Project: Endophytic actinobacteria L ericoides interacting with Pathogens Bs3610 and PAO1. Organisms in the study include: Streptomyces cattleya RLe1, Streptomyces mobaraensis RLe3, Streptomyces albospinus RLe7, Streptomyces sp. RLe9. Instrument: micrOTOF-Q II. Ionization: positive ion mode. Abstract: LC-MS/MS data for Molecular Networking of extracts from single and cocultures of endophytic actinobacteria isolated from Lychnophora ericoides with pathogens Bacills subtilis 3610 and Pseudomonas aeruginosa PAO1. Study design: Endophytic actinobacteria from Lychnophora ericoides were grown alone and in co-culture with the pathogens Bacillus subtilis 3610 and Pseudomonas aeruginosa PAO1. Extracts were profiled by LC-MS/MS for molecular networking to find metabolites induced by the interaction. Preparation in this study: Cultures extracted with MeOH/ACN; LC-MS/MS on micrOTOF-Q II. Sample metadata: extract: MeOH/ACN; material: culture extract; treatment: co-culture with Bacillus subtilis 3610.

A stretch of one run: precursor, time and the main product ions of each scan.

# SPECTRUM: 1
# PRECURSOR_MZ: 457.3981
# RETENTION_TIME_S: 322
Mz 158.080 Int 2, Mz 336.320 Int 2, Mz 380.317 Int 10, Mz 381.313 Int 3, Mz 398.328 Int 27, Mz 399.333 Int 6,
Mz 457.399 Int 100

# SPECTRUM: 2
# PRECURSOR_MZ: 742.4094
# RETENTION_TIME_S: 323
Mz 136.075 Int 11, Mz 198.126 Int 15, Mz 226.121 Int 100, Mz 227.121 Int 18, Mz 231.099 Int 14, Mz 247.109 Int 23,
Mz 249.163 Int 23, Mz 264.138 Int 12, Mz 268.266 Int 19, Mz 389.181 Int 27, Mz 398.288 Int 26, Mz 546.289 Int 13,
Mz 547.781 Int 42, Mz 548.284 Int 18, Mz 550.758 Int 12, Mz 554.791 Int 31, Mz 555.290 Int 13, Mz 620.306 Int 17,
Mz 696.894 Int 21, Mz 731.413 Int 11, Mz 732.422 Int 26, Mz 732.930 Int 14, Mz 737.422 Int 24, Mz 737.923 Int 14,
Mz 738.926 Int 15, Mz 739.419 Int 16, Mz 739.922 Int 17, Mz 742.410 Int 74

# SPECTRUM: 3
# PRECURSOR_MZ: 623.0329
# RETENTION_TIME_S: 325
Mz 245.938 Int 8, Mz 247.933 Int 11, Mz 267.941 Int 8, Mz 269.937 Int 12, Mz 274.934 Int 8, Mz 287.952 Int 13,
Mz 289.944 Int 14, Mz 290.932 Int 10, Mz 309.952 Int 8, Mz 311.953 Int 13, Mz 329.958 Int 12, Mz 331.957 Int 28,
Mz 349.963 Int 9, Mz 351.963 Int 15, Mz 352.951 Int 8, Mz 373.960 Int 8, Mz 393.970 Int 49, Mz 395.970 Int 8,
Mz 413.979 Int 22, Mz 415.973 Int 16, Mz 455.987 Int 23, Mz 457.983 Int 10, Mz 475.992 Int 33, Mz 477.989 Int 34,
Mz 540.007 Int 100, Mz 541.010 Int 12, Mz 558.015 Int 31, Mz 623.032 Int 84

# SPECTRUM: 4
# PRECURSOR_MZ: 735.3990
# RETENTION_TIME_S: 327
Mz 169.135 Int 12, Mz 198.124 Int 24, Mz 226.120 Int 100, Mz 227.124 Int 13, Mz 231.099 Int 23, Mz 247.111 Int 31,
Mz 249.160 Int 30, Mz 330.167 Int 17, Mz 361.191 Int 12, Mz 368.280 Int 50, Mz 389.182 Int 20, Mz 523.263 Int 14,
Mz 547.778 Int 21, Mz 548.286 Int 25, Mz 548.777 Int 14, Mz 554.787 Int 43, Mz 555.290 Int 22, Mz 607.304 Int 12,
Mz 620.306 Int 14, Mz 682.394 Int 18, Mz 682.896 Int 12, Mz 717.922 Int 23, Mz 724.419 Int 25, Mz 724.930 Int 12,
Mz 729.918 Int 17, Mz 731.922 Int 38, Mz 732.425 Int 21, Mz 735.402 Int 46

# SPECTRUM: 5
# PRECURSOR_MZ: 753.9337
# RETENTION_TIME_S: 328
Mz 198.125 Int 20, Mz 226.120 Int 92, Mz 231.098 Int 18, Mz 247.110 Int 19, Mz 249.161 Int 23, Mz 268.263 Int 25,
Mz 370.295 Int 29, Mz 389.181 Int 25, Mz 398.290 Int 48, Mz 523.256 Int 13, Mz 546.277 Int 13, Mz 554.788 Int 65,
Mz 555.289 Int 48, Mz 555.789 Int 17, Mz 588.848 Int 17, Mz 589.344 Int 12, Mz 620.308 Int 18, Mz 637.334 Int 13,
Mz 703.894 Int 24, Mz 704.395 Int 22, Mz 704.899 Int 12, Mz 739.432 Int 33, Mz 739.934 Int 22, Mz 740.435 Int 14,
Mz 744.424 Int 35, Mz 744.924 Int 37, Mz 745.421 Int 21, Mz 753.932 Int 100

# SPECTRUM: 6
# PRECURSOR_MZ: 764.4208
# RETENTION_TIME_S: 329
Mz 136.077 Int 2, Mz 198.125 Int 2, Mz 226.120 Int 7, Mz 268.265 Int 6, Mz 370.295 Int 4, Mz 398.290 Int 5,
Mz 534.346 Int 7, Mz 535.350 Int 2, Mz 543.268 Int 2, Mz 554.780 Int 2, Mz 557.263 Int 8, Mz 557.768 Int 7,
Mz 558.266 Int 3, Mz 565.775 Int 14, Mz 566.278 Int 12, Mz 566.780 Int 4, Mz 630.812 Int 2, Mz 714.884 Int 2,
Mz 715.393 Int 2, Mz 746.919 Int 2, Mz 750.417 Int 3, Mz 750.924 Int 2, Mz 753.429 Int 2, Mz 755.414 Int 4,
Mz 755.913 Int 7, Mz 756.411 Int 5, Mz 756.908 Int 3, Mz 764.421 Int 100

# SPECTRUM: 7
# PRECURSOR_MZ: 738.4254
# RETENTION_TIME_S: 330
Mz 198.126 Int 21, Mz 226.120 Int 100, Mz 227.120 Int 16, Mz 231.099 Int 25, Mz 247.108 Int 22, Mz 249.162 Int 28,
Mz 368.279 Int 48, Mz 389.180 Int 27, Mz 412.223 Int 13, Mz 482.356 Int 12, Mz 523.255 Int 14, Mz 546.279 Int 17,
Mz 554.788 Int 60, Mz 555.288 Int 52, Mz 555.789 Int 19, Mz 573.846 Int 13, Mz 574.342 Int 13, Mz 620.309 Int 16,
Mz 637.333 Int 13, Mz 688.891 Int 15, Mz 689.392 Int 17, Mz 724.425 Int 27, Mz 724.930 Int 22, Mz 725.426 Int 14,
Mz 729.420 Int 20, Mz 729.916 Int 29, Mz 730.417 Int 16, Mz 738.425 Int 62

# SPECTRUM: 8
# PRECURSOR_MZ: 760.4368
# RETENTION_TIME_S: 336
Mz 226.118 Int 32, Mz 268.261 Int 10, Mz 370.293 Int 13, Mz 389.182 Int 12, Mz 398.286 Int 15, Mz 523.260 Int 11,
Mz 534.346 Int 17, Mz 554.786 Int 16, Mz 555.290 Int 18, Mz 557.261 Int 21, Mz 557.761 Int 14, Mz 565.778 Int 27,
Mz 566.275 Int 32, Mz 595.305 Int 11, Mz 620.304 Int 11, Mz 711.392 Int 12, Mz 711.888 Int 10, Mz 735.385 Int 21,
Mz 744.400 Int 11, Mz 749.405 Int 14, Mz 751.927 Int 13, Mz 755.915 Int 12, Mz 756.414 Int 14, Mz 756.922 Int 26,
Mz 757.408 Int 69, Mz 757.904 Int 100, Mz 758.397 Int 46, Mz 758.906 Int 22

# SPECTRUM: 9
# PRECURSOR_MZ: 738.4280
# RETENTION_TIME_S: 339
Mz 198.123 Int 20, Mz 226.120 Int 100, Mz 231.098 Int 23, Mz 247.110 Int 22, Mz 249.160 Int 28, Mz 264.136 Int 14,
Mz 368.280 Int 44, Mz 369.283 Int 16, Mz 382.294 Int 13, Mz 389.181 Int 31, Mz 547.780 Int 14, Mz 548.284 Int 13,
Mz 554.787 Int 77, Mz 555.287 Int 60, Mz 555.789 Int 21, Mz 573.848 Int 21, Mz 574.346 Int 17, Mz 620.304 Int 15,
Mz 637.329 Int 13, Mz 688.888 Int 26, Mz 689.393 Int 22, Mz 724.426 Int 34, Mz 724.926 Int 31, Mz 725.427 Int 17,
Mz 729.420 Int 28, Mz 729.915 Int 41, Mz 730.416 Int 24, Mz 738.424 Int 87

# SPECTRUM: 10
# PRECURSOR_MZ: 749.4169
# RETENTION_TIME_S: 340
Mz 198.126 Int 7, Mz 226.118 Int 28, Mz 231.098 Int 6, Mz 247.108 Int 5, Mz 249.160 Int 9, Mz 368.279 Int 6,
Mz 389.181 Int 7, Mz 398.289 Int 6, Mz 504.339 Int 6, Mz 546.272 Int 5, Mz 554.783 Int 15, Mz 555.288 Int 13,
Mz 555.788 Int 5, Mz 557.264 Int 10, Mz 557.763 Int 6, Mz 558.769 Int 7, Mz 565.779 Int 17, Mz 566.276 Int 15,
Mz 620.305 Int 5, Mz 735.419 Int 5, Mz 739.435 Int 5, Mz 740.416 Int 7, Mz 740.903 Int 8, Mz 741.405 Int 9,
Mz 745.928 Int 6, Mz 746.429 Int 7, Mz 746.926 Int 6, Mz 749.415 Int 100

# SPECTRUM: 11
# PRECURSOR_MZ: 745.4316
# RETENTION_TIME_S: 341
Mz 136.076 Int 17, Mz 198.127 Int 21, Mz 226.120 Int 100, Mz 227.124 Int 19, Mz 231.099 Int 19, Mz 247.110 Int 17,
Mz 249.161 Int 33, Mz 382.296 Int 42, Mz 389.182 Int 24, Mz 546.279 Int 15, Mz 551.762 Int 24, Mz 554.785 Int 67,
Mz 555.287 Int 50, Mz 555.784 Int 18, Mz 565.774 Int 20, Mz 620.307 Int 21, Mz 637.331 Int 17, Mz 695.905 Int 15,
Mz 731.429 Int 20, Mz 731.940 Int 24, Mz 736.422 Int 22, Mz 736.920 Int 18, Mz 737.415 Int 20, Mz 737.919 Int 18,
Mz 742.406 Int 64, Mz 742.905 Int 68, Mz 743.410 Int 35, Mz 745.430 Int 53

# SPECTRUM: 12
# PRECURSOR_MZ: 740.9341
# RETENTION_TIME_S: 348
Mz 198.125 Int 18, Mz 203.105 Int 10, Mz 226.120 Int 100, Mz 231.099 Int 20, Mz 247.109 Int 14, Mz 249.160 Int 19,
Mz 264.135 Int 12, Mz 368.279 Int 16, Mz 382.293 Int 36, Mz 389.181 Int 24, Mz 496.373 Int 11, Mz 523.257 Int 11,
Mz 546.279 Int 11, Mz 547.781 Int 17, Mz 548.280 Int 18, Mz 554.789 Int 56, Mz 555.289 Int 30, Mz 620.307 Int 11,
Mz 688.885 Int 14, Mz 724.430 Int 19, Mz 724.923 Int 11, Mz 725.429 Int 12, Mz 729.420 Int 11, Mz 729.923 Int 16,
Mz 730.417 Int 11, Mz 738.424 Int 40, Mz 738.924 Int 39, Mz 739.428 Int 22

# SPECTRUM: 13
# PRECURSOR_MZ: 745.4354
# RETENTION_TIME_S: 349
Mz 198.125 Int 24, Mz 226.120 Int 100, Mz 227.120 Int 13, Mz 231.099 Int 19, Mz 247.109 Int 19, Mz 249.162 Int 27,
Mz 330.166 Int 13, Mz 382.296 Int 51, Mz 383.301 Int 13, Mz 389.182 Int 28, Mz 545.779 Int 12, Mz 546.276 Int 20,
Mz 554.790 Int 82, Mz 555.291 Int 53, Mz 555.792 Int 26, Mz 580.852 Int 16, Mz 581.356 Int 14, Mz 620.309 Int 17,
Mz 637.333 Int 15, Mz 695.900 Int 27, Mz 696.400 Int 22, Mz 731.436 Int 26, Mz 731.936 Int 24, Mz 732.434 Int 16,
Mz 736.428 Int 24, Mz 736.927 Int 30, Mz 737.426 Int 21, Mz 745.434 Int 94

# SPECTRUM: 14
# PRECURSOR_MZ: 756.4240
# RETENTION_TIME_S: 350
Mz 226.120 Int 20, Mz 227.122 Int 3, Mz 231.099 Int 3, Mz 382.296 Int 9, Mz 383.295 Int 3, Mz 389.185 Int 5,
Mz 518.351 Int 8, Mz 546.276 Int 3, Mz 554.789 Int 5, Mz 555.293 Int 5, Mz 555.790 Int 3, Mz 557.265 Int 15,
Mz 557.765 Int 9, Mz 558.272 Int 5, Mz 565.779 Int 23, Mz 566.276 Int 17, Mz 566.781 Int 7, Mz 621.293 Int 3,
Mz 621.799 Int 3, Mz 707.390 Int 3, Mz 744.431 Int 4, Mz 747.418 Int 4, Mz 747.921 Int 7, Mz 748.412 Int 7,
Mz 748.916 Int 4, Mz 753.428 Int 5, Mz 753.933 Int 7, Mz 756.426 Int 100

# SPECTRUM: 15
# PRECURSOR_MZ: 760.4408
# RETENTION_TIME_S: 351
Mz 226.121 Int 15, Mz 247.108 Int 4, Mz 249.161 Int 4, Mz 382.297 Int 4, Mz 384.309 Int 5, Mz 389.179 Int 5,
Mz 412.305 Int 6, Mz 518.355 Int 5, Mz 519.355 Int 4, Mz 554.788 Int 8, Mz 555.287 Int 7, Mz 557.265 Int 7,
Mz 557.767 Int 9, Mz 558.265 Int 6, Mz 565.777 Int 10, Mz 566.278 Int 10, Mz 742.929 Int 5, Mz 746.937 Int 4,
Mz 747.916 Int 5, Mz 748.410 Int 6, Mz 751.433 Int 4, Mz 751.924 Int 5, Mz 756.420 Int 20, Mz 756.926 Int 100,
Mz 757.428 Int 40, Mz 757.927 Int 23, Mz 758.421 Int 9, Mz 760.440 Int 12

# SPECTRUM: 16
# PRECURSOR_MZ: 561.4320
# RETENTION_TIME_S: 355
Mz 293.196 Int 3, Mz 334.272 Int 4, Mz 405.308 Int 12, Mz 406.308 Int 5, Mz 423.317 Int 10, Mz 424.321 Int 3,
Mz 559.484 Int 2, Mz 561.428 Int 100

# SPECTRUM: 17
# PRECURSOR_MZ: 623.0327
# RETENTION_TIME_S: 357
Mz 245.934 Int 11, Mz 248.914 Int 6, Mz 267.944 Int 7, Mz 269.940 Int 9, Mz 274.932 Int 11, Mz 287.951 Int 12,
Mz 289.946 Int 17, Mz 290.930 Int 8, Mz 291.940 Int 7, Mz 309.954 Int 8, Mz 311.952 Int 8, Mz 329.961 Int 9,
Mz 331.958 Int 24, Mz 349.970 Int 8, Mz 351.964 Int 10, Mz 373.967 Int 9, Mz 391.975 Int 7, Mz 393.971 Int 24,
Mz 413.978 Int 22, Mz 415.976 Int 15, Mz 455.986 Int 24, Mz 457.980 Int 10, Mz 475.996 Int 24, Mz 477.986 Int 31,
Mz 540.005 Int 77, Mz 541.007 Int 10, Mz 558.016 Int 25, Mz 623.030 Int 100

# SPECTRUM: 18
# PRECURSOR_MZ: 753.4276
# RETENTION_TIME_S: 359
Mz 226.119 Int 53, Mz 231.095 Int 32, Mz 247.106 Int 21, Mz 249.156 Int 36, Mz 382.296 Int 48, Mz 389.178 Int 38,
Mz 398.290 Int 42, Mz 496.371 Int 20, Mz 518.353 Int 43, Mz 543.268 Int 23, Mz 554.792 Int 50, Mz 555.285 Int 40,
Mz 557.264 Int 88, Mz 557.766 Int 28, Mz 565.782 Int 100, Mz 566.278 Int 83, Mz 621.305 Int 29, Mz 739.920 Int 21,
Mz 742.924 Int 23, Mz 745.431 Int 23, Mz 747.422 Int 43, Mz 747.916 Int 64, Mz 748.400 Int 20, Mz 749.421 Int 25,
Mz 749.916 Int 95, Mz 750.410 Int 38, Mz 750.921 Int 39, Mz 753.430 Int 63

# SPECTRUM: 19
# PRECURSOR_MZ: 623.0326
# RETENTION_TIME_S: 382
Mz 186.964 Int 7, Mz 229.924 Int 7, Mz 245.938 Int 7, Mz 247.935 Int 7, Mz 267.940 Int 8, Mz 269.938 Int 14,
Mz 274.931 Int 6, Mz 287.948 Int 12, Mz 289.942 Int 12, Mz 290.923 Int 12, Mz 309.953 Int 9, Mz 311.951 Int 12,
Mz 329.961 Int 8, Mz 331.954 Int 23, Mz 351.961 Int 9, Mz 373.960 Int 8, Mz 393.972 Int 31, Mz 413.976 Int 20,
Mz 415.972 Int 18, Mz 455.988 Int 21, Mz 457.978 Int 7, Mz 475.992 Int 29, Mz 477.986 Int 27, Mz 478.986 Int 7,
Mz 540.007 Int 82, Mz 541.005 Int 7, Mz 558.015 Int 26, Mz 623.032 Int 100

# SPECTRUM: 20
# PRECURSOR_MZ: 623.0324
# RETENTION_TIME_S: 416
Mz 245.939 Int 8, Mz 268.989 Int 7, Mz 269.943 Int 11, Mz 274.932 Int 12, Mz 287.951 Int 15, Mz 289.950 Int 13,
Mz 290.931 Int 8, Mz 291.935 Int 8, Mz 309.955 Int 10, Mz 329.958 Int 9, Mz 331.954 Int 34, Mz 349.966 Int 9,
Mz 351.964 Int 17, Mz 352.954 Int 7, Mz 373.966 Int 13, Mz 393.972 Int 46, Mz 394.971 Int 8, Mz 395.963 Int 7,
Mz 413.975 Int 22, Mz 415.977 Int 10, Mz 455.988 Int 22, Mz 457.986 Int 8, Mz 475.994 Int 34, Mz 477.989 Int 31,
Mz 540.005 Int 96, Mz 541.007 Int 9, Mz 558.017 Int 34, Mz 623.031 Int 100

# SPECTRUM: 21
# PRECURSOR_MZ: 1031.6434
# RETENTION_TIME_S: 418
Mz 173.021 Int 2, Mz 299.052 Int 5, Mz 317.064 Int 2, Mz 365.254 Int 2, Mz 377.250 Int 2, Mz 391.271 Int 4,
Mz 443.098 Int 3, Mz 449.232 Int 3, Mz 463.250 Int 3, Mz 481.267 Int 4, Mz 580.332 Int 2, Mz 594.347 Int 5,
Mz 595.353 Int 2, Mz 643.455 Int 2, Mz 693.418 Int 4, Mz 694.427 Int 2, Mz 707.435 Int 7, Mz 708.439 Int 2,
Mz 714.481 Int 6, Mz 715.485 Int 3, Mz 786.466 Int 4, Mz 787.469 Int 3, Mz 804.472 Int 3, Mz 917.560 Int 5,
Mz 918.571 Int 2, Mz 1031.646 Int 100

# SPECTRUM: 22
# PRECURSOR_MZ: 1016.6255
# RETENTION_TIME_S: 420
Mz 199.183 Int 34, Mz 201.124 Int 31, Mz 227.176 Int 49, Mz 229.120 Int 30, Mz 245.187 Int 20, Mz 283.198 Int 14,
Mz 285.147 Int 12, Mz 310.237 Int 14, Mz 328.189 Int 47, Mz 338.233 Int 77, Mz 342.203 Int 35, Mz 356.244 Int 60,
Mz 395.266 Int 19, Mz 441.274 Int 59, Mz 451.316 Int 45, Mz 469.326 Int 42, Mz 526.354 Int 16, Mz 554.364 Int 19,
Mz 564.400 Int 21, Mz 582.410 Int 36, Mz 681.474 Int 15, Mz 685.448 Int 100, Mz 686.452 Int 18, Mz 697.437 Int 13,
Mz 909.592 Int 16, Mz 923.611 Int 16, Mz 1004.670 Int 15, Mz 1016.626 Int 55

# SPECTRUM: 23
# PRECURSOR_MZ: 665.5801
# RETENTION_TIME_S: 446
Mz 277.252 Int 6, Mz 371.325 Int 10, Mz 373.321 Int 20, Mz 374.324 Int 6, Mz 391.330 Int 38, Mz 392.322 Int 40,
Mz 393.318 Int 9, Mz 409.340 Int 48, Mz 410.342 Int 22, Mz 411.339 Int 5, Mz 427.353 Int 8, Mz 523.467 Int 24,
Mz 524.469 Int 11, Mz 525.454 Int 9, Mz 622.025 Int 8, Mz 647.569 Int 9, Mz 665.581 Int 100

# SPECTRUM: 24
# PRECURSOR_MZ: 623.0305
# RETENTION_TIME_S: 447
Mz 245.934 Int 14, Mz 247.933 Int 10, Mz 267.939 Int 8, Mz 269.940 Int 12, Mz 274.935 Int 11, Mz 287.948 Int 14,
Mz 289.944 Int 21, Mz 290.934 Int 8, Mz 291.942 Int 8, Mz 292.929 Int 8, Mz 309.951 Int 12, Mz 329.955 Int 10,
Mz 331.953 Int 25, Mz 349.965 Int 8, Mz 351.963 Int 11, Mz 371.965 Int 9, Mz 393.971 Int 38, Mz 413.975 Int 21,
Mz 414.968 Int 9, Mz 415.968 Int 13, Mz 416.963 Int 8, Mz 455.983 Int 26, Mz 475.994 Int 22, Mz 477.990 Int 37,
Mz 540.003 Int 90, Mz 541.000 Int 11, Mz 558.016 Int 38, Mz 623.030 Int 100

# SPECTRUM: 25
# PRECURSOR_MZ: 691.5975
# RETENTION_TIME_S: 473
Mz 259.245 Int 3, Mz 268.263 Int 7, Mz 277.254 Int 5, Mz 313.276 Int 4, Mz 373.323 Int 14, Mz 374.332 Int 3,
Mz 377.315 Int 4, Mz 391.331 Int 53, Mz 392.324 Int 30, Mz 393.318 Int 10, Mz 395.318 Int 3, Mz 397.342 Int 8,
Mz 398.344 Int 5, Mz 409.343 Int 38, Mz 410.342 Int 18, Mz 427.355 Int 11, Mz 428.347 Int 3, Mz 523.470 Int 6,
Mz 539.465 Int 5, Mz 549.490 Int 6, Mz 551.496 Int 75, Mz 552.499 Int 21, Mz 553.492 Int 11, Mz 673.590 Int 5,
Mz 688.572 Int 3, Mz 691.597 Int 100

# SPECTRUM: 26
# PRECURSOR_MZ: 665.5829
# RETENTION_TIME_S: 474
Mz 159.080 Int 6, Mz 215.140 Int 4, Mz 271.205 Int 6, Mz 277.258 Int 8, Mz 279.115 Int 7, Mz 335.180 Int 5,
Mz 371.327 Int 10, Mz 373.323 Int 12, Mz 374.326 Int 7, Mz 391.334 Int 48, Mz 392.325 Int 39, Mz 393.326 Int 11,
Mz 409.343 Int 43, Mz 410.345 Int 16, Mz 427.349 Int 12, Mz 428.357 Int 6, Mz 433.154 Int 7, Mz 453.121 Int 7,
Mz 509.187 Int 12, Mz 523.468 Int 27, Mz 524.481 Int 9, Mz 565.253 Int 8, Mz 621.310 Int 47, Mz 622.022 Int 8,
Mz 622.314 Int 13, Mz 647.570 Int 8, Mz 648.573 Int 5, Mz 665.582 Int 100

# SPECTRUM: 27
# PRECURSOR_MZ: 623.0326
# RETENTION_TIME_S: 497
Mz 247.931 Int 4, Mz 269.940 Int 6, Mz 274.933 Int 5, Mz 287.951 Int 7, Mz 289.942 Int 6, Mz 290.927 Int 6,
Mz 291.935 Int 4, Mz 309.951 Int 7, Mz 311.298 Int 5, Mz 329.962 Int 4, Mz 331.956 Int 5, Mz 340.355 Int 4,
Mz 351.970 Int 4, Mz 373.962 Int 4, Mz 393.972 Int 14, Mz 395.960 Int 4, Mz 413.976 Int 8, Mz 415.974 Int 12,
Mz 455.987 Int 11, Mz 457.980 Int 5, Mz 475.994 Int 12, Mz 477.984 Int 13, Mz 495.291 Int 5, Mz 540.007 Int 47,
Mz 540.997 Int 4, Mz 558.017 Int 13, Mz 621.430 Int 100, Mz 623.029 Int 43

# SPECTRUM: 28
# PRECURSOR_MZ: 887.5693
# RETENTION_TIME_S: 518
Mz 299.263 Int 1, Mz 347.097 Int 3, Mz 365.105 Int 2, Mz 405.144 Int 3, Mz 406.140 Int 1, Mz 631.328 Int 10,
Mz 632.330 Int 3, Mz 633.330 Int 1, Mz 645.346 Int 22, Mz 646.346 Int 9, Mz 647.358 Int 1, Mz 659.363 Int 4,
Mz 660.366 Int 2, Mz 885.943 Int 3, Mz 887.571 Int 100

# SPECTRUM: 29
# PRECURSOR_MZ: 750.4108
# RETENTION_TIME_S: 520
Mz 693.345 Int 9, Mz 694.345 Int 6, Mz 695.348 Int 6, Mz 709.379 Int 100, Mz 710.381 Int 49, Mz 711.381 Int 62,
Mz 712.383 Int 18, Mz 746.486 Int 9, Mz 746.817 Int 8, Mz 748.493 Int 5

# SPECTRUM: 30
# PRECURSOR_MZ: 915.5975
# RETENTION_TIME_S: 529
Mz 299.262 Int 4, Mz 347.095 Int 4, Mz 365.107 Int 4, Mz 405.137 Int 6, Mz 645.349 Int 21, Mz 646.346 Int 11,
Mz 671.362 Int 3, Mz 673.374 Int 12, Mz 674.381 Int 4, Mz 911.609 Int 3, Mz 913.582 Int 29, Mz 915.603 Int 100

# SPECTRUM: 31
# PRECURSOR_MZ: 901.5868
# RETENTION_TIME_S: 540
Mz 347.094 Int 5, Mz 365.106 Int 2, Mz 405.136 Int 2, Mz 631.324 Int 4, Mz 645.348 Int 21, Mz 646.353 Int 6,
Mz 647.359 Int 3, Mz 659.363 Int 12, Mz 660.369 Int 4, Mz 673.378 Int 2, Mz 901.589 Int 100

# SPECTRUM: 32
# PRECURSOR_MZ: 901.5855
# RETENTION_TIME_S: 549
Mz 299.260 Int 2, Mz 347.104 Int 3, Mz 365.103 Int 3, Mz 405.134 Int 5, Mz 406.146 Int 1, Mz 631.328 Int 2,
Mz 645.347 Int 24, Mz 646.352 Int 8, Mz 647.349 Int 2, Mz 659.362 Int 7, Mz 660.368 Int 3, Mz 901.587 Int 100

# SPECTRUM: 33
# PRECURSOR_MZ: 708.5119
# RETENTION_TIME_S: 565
Mz 327.081 Int 4, Mz 363.171 Int 2, Mz 383.142 Int 17, Mz 384.146 Int 4, Mz 439.204 Int 53, Mz 440.208 Int 14,
Mz 441.211 Int 2, Mz 495.266 Int 100, Mz 496.268 Int 33, Mz 497.277 Int 6, Mz 551.327 Int 73, Mz 552.331 Int 25,
Mz 553.336 Int 4, Mz 607.391 Int 62, Mz 608.394 Int 30, Mz 609.397 Int 5, Mz 663.453 Int 65, Mz 664.458 Int 37,
Mz 665.457 Int 10

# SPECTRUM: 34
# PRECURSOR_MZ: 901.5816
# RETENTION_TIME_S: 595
Mz 347.102 Int 4, Mz 405.140 Int 4, Mz 645.344 Int 20, Mz 646.349 Int 3, Mz 659.356 Int 14, Mz 660.363 Int 5,
Mz 901.586 Int 100

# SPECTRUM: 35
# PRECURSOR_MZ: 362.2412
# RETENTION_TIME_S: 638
Mz 148.112 Int 2, Mz 230.060 Int 11, Mz 231.062 Int 3, Mz 232.059 Int 3, Mz 362.241 Int 100

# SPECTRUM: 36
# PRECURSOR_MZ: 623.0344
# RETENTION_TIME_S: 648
Mz 245.935 Int 14, Mz 267.941 Int 9, Mz 269.936 Int 8, Mz 274.934 Int 11, Mz 287.948 Int 13, Mz 289.948 Int 18,
Mz 290.932 Int 11, Mz 291.940 Int 9, Mz 311.947 Int 9, Mz 329.956 Int 9, Mz 331.958 Int 19, Mz 333.948 Int 10,
Mz 349.959 Int 10, Mz 351.968 Int 16, Mz 353.958 Int 11, Mz 373.964 Int 8, Mz 393.969 Int 45, Mz 395.970 Int 8,
Mz 413.973 Int 27, Mz 414.983 Int 8, Mz 415.974 Int 17, Mz 455.990 Int 20, Mz 475.990 Int 35, Mz 477.988 Int 46,
Mz 478.982 Int 11, Mz 540.005 Int 100, Mz 558.017 Int 40, Mz 623.032 Int 91

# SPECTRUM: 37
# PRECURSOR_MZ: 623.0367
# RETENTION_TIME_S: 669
Mz 245.938 Int 10, Mz 247.933 Int 9, Mz 269.940 Int 17, Mz 274.933 Int 12, Mz 287.948 Int 15, Mz 289.950 Int 12,
Mz 290.929 Int 14, Mz 311.948 Int 9, Mz 329.959 Int 12, Mz 331.956 Int 23, Mz 332.942 Int 8, Mz 333.951 Int 11,
Mz 351.961 Int 16, Mz 352.946 Int 7, Mz 371.969 Int 8, Mz 373.967 Int 8, Mz 391.972 Int 9, Mz 393.970 Int 38,
Mz 413.976 Int 24, Mz 415.970 Int 17, Mz 455.986 Int 25, Mz 457.982 Int 7, Mz 475.993 Int 31, Mz 477.988 Int 39,
Mz 540.005 Int 93, Mz 541.002 Int 11, Mz 558.016 Int 29, Mz 623.030 Int 100

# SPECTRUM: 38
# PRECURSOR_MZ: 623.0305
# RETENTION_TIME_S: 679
Mz 245.937 Int 6, Mz 247.933 Int 10, Mz 267.946 Int 6, Mz 269.939 Int 15, Mz 274.933 Int 7, Mz 287.948 Int 9,
Mz 289.945 Int 14, Mz 290.928 Int 13, Mz 291.940 Int 8, Mz 309.953 Int 9, Mz 311.947 Int 8, Mz 329.960 Int 9,
Mz 331.955 Int 23, Mz 333.951 Int 6, Mz 349.962 Int 8, Mz 351.962 Int 14, Mz 373.965 Int 8, Mz 393.971 Int 27,
Mz 413.975 Int 18, Mz 415.972 Int 13, Mz 455.988 Int 16, Mz 457.982 Int 6, Mz 475.992 Int 27, Mz 477.988 Int 29,
Mz 540.005 Int 84, Mz 541.007 Int 11, Mz 558.017 Int 29, Mz 623.031 Int 100

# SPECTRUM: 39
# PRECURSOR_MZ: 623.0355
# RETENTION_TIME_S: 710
Mz 245.936 Int 11, Mz 247.935 Int 6, Mz 269.940 Int 13, Mz 274.934 Int 10, Mz 287.947 Int 10, Mz 289.945 Int 19,
Mz 290.928 Int 9, Mz 291.940 Int 7, Mz 309.952 Int 10, Mz 311.951 Int 10, Mz 329.959 Int 11, Mz 331.955 Int 27,
Mz 349.965 Int 8, Mz 351.961 Int 16, Mz 373.966 Int 10, Mz 391.977 Int 6, Mz 393.971 Int 36, Mz 411.981 Int 7,
Mz 413.974 Int 24, Mz 415.971 Int 18, Mz 455.986 Int 27, Mz 457.982 Int 8, Mz 475.992 Int 35, Mz 477.987 Int 37,
Mz 540.004 Int 100, Mz 541.005 Int 10, Mz 558.014 Int 36, Mz 623.029 Int 100
